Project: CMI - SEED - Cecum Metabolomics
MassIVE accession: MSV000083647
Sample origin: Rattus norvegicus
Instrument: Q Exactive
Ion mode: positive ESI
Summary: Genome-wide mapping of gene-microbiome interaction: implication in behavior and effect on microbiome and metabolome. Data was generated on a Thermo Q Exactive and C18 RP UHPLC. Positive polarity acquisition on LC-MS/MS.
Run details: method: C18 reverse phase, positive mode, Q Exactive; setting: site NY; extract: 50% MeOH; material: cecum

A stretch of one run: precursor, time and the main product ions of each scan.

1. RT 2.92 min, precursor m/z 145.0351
m/e: 62.929,78.997,84.959,86.096,97.008,102.970,103.955,104.008,105.070,117.070,121.966,122.019,123.023
Height: 720,229,993,109,612,104,423,133,127,201,3342,9999,145

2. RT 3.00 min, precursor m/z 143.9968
m/e: 60.958,60.987,62.929,78.997,79.018,84.960,97.008,102.013,102.970,103.955,120.023,120.965,120.981,121.028,121.966,122.019
Height: 297,305,906,1091,149,9999,2700,568,1506,612,7812,154,738,168,2951,8998

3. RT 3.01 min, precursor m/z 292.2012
m/e: 62.963,166.086,192.164,204.101,238.194,274.118,274.193,292.201
Height: 424,2690,561,607,724,948,714,9999

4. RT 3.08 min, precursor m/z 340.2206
m/e: 55.006,182.231,253.188,310.209,340.221
Height: 371,459,1527,1911,9999

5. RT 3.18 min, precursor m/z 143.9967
m/e: 56.965,60.958,60.987,62.929,78.997,79.018,84.960,97.008,102.013,102.970,103.054,117.070,120.023,120.981,121.027,121.966,122.019
Height: 215,204,172,352,774,300,9999,2722,160,1647,256,311,6845,338,288,4309,8534

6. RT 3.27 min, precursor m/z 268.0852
m/e: 146.018,148.128,156.077,226.154,227.060,245.069,263.078
Height: 754,746,4338,810,4968,9999,3935

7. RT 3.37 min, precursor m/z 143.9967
m/e: 56.965,60.958,60.987,62.929,78.997,79.018,84.960,97.007,102.013,102.970,103.955,111.138,117.070,120.023,120.980,121.966,122.019,128.062
Height: 132,405,404,805,802,292,9613,2236,864,1312,314,166,170,7148,227,4091,9999,172

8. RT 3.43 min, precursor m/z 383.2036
m/e: 72.976,99.017,342.744,381.056,383.202
Height: 627,591,854,816,9999

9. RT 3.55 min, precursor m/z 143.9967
m/e: 60.958,62.929,78.997,79.018,84.960,88.023,97.007,102.013,102.970,103.054,103.955,104.009,117.069,120.023,120.980,121.966,122.019,128.062
Height: 689,1070,373,402,9345,237,2551,315,1844,256,422,208,298,6664,291,4692,9999,176

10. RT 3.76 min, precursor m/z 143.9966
m/e: 56.965,60.958,60.987,62.929,78.997,79.018,84.960,97.008,102.013,102.970,103.955,104.008,117.070,120.023,120.981,121.966,122.019,128.061
Height: 356,859,298,1113,369,398,8178,2272,253,1478,820,223,291,7402,286,5234,9999,260

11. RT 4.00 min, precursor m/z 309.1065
m/e: 81.070,93.070,107.086,159.039,309.107
Height: 357,390,338,2333,9999

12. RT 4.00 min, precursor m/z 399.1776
m/e: 64.978,101.991,159.116,210.090,319.946,380.302,381.243,399.175
Height: 2586,731,722,956,858,865,952,9999

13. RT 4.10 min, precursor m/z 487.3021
m/e: 57.989,103.039,226.136,387.276,487.296
Height: 581,1117,695,640,9999

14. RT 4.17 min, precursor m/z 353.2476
m/e: 81.070,93.070,95.085,107.086,119.086,131.085,145.101,147.117,157.101,159.116,171.117,183.117,197.132,199.148,209.132,211.148,223.148,335.236
Height: 2722,1914,5033,2632,1869,2234,1819,1927,8145,2127,1758,2807,2450,2031,1760,5356,2091,9999

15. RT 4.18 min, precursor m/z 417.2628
m/e: 95.085,107.085,123.080,135.080,151.075,159.117,241.122,255.138,273.147,275.163,339.233,353.247,363.230,375.248,376.253,381.241,399.253,417.266
Height: 1142,5590,1359,1333,1196,1223,2807,1131,2956,3095,1218,2368,4233,2873,1199,8549,9999,8700

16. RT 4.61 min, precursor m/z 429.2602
m/e: 68.893,92.937,411.248,429.257
Height: 528,633,1286,9999

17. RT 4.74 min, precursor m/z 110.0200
m/e: 67.054,69.045,72.937,77.999,81.070,87.004,88.004,90.948,96.009
Height: 932,124,164,1293,369,9999,124,111,930

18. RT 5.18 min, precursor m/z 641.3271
m/e: 51.025,84.972,179.904,210.963,212.065,224.065,315.167,337.149,349.152,380.253
Height: 496,468,475,512,4555,9999,1094,5615,595,512

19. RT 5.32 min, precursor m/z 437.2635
m/e: 66.062,70.943,152.877,218.931,437.263
Height: 536,490,490,549,9999

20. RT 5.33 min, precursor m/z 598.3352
m/e: 60.087,75.926,139.123,162.055,180.101,190.050,208.060,320.071,354.181
Height: 491,443,486,9999,3972,5048,6425,719,531

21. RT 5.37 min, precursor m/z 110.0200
m/e: 67.054,69.045,72.937,77.999,81.070,86.006,87.004,88.004,90.948,96.009
Height: 754,102,409,1402,221,111,9999,246,249,605

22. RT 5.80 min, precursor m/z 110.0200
m/e: 55.055,67.055,69.045,72.937,77.999,83.060,86.006,87.004,88.004,90.947,96.009,97.009
Height: 120,552,134,227,1575,173,151,9999,179,151,909,106

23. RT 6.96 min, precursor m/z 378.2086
m/e: 65.885,72.937,78.909,95.080,105.036,134.079,139.005,276.002,333.152,335.166,337.182,338.186,355.193
Height: 282,357,248,268,281,326,329,355,419,4231,9999,1248,4758

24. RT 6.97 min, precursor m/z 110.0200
m/e: 55.055,67.055,69.045,69.070,70.065,72.937,77.999,81.070,86.006,87.004,88.004,90.948,93.045,96.009
Height: 260,865,472,111,138,350,1564,201,303,9999,298,323,243,1189

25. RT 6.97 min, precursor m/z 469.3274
m/e: 98.984,105.867,124.053,154.144,155.011,429.001,469.328
Height: 357,298,304,381,1205,364,9999

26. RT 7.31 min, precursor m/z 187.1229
m/e: 75.889,83.085,88.022,122.964,187.123
Height: 410,464,2485,1504,9999

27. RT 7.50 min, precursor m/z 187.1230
m/e: 52.004,86.049,88.022,88.960,122.964,187.123
Height: 307,420,2258,402,1587,9999

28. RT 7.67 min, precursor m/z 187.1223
m/e: 88.022,97.982,122.964,187.123
Height: 2785,370,2038,9999

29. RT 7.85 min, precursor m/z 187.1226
m/e: 88.021,122.964,145.980,187.122
Height: 1883,1183,537,9999

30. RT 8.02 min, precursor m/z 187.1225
m/e: 63.974,67.900,77.103,88.021,101.047,122.965,145.101,145.980,187.122
Height: 257,329,278,2514,297,2295,380,576,9999
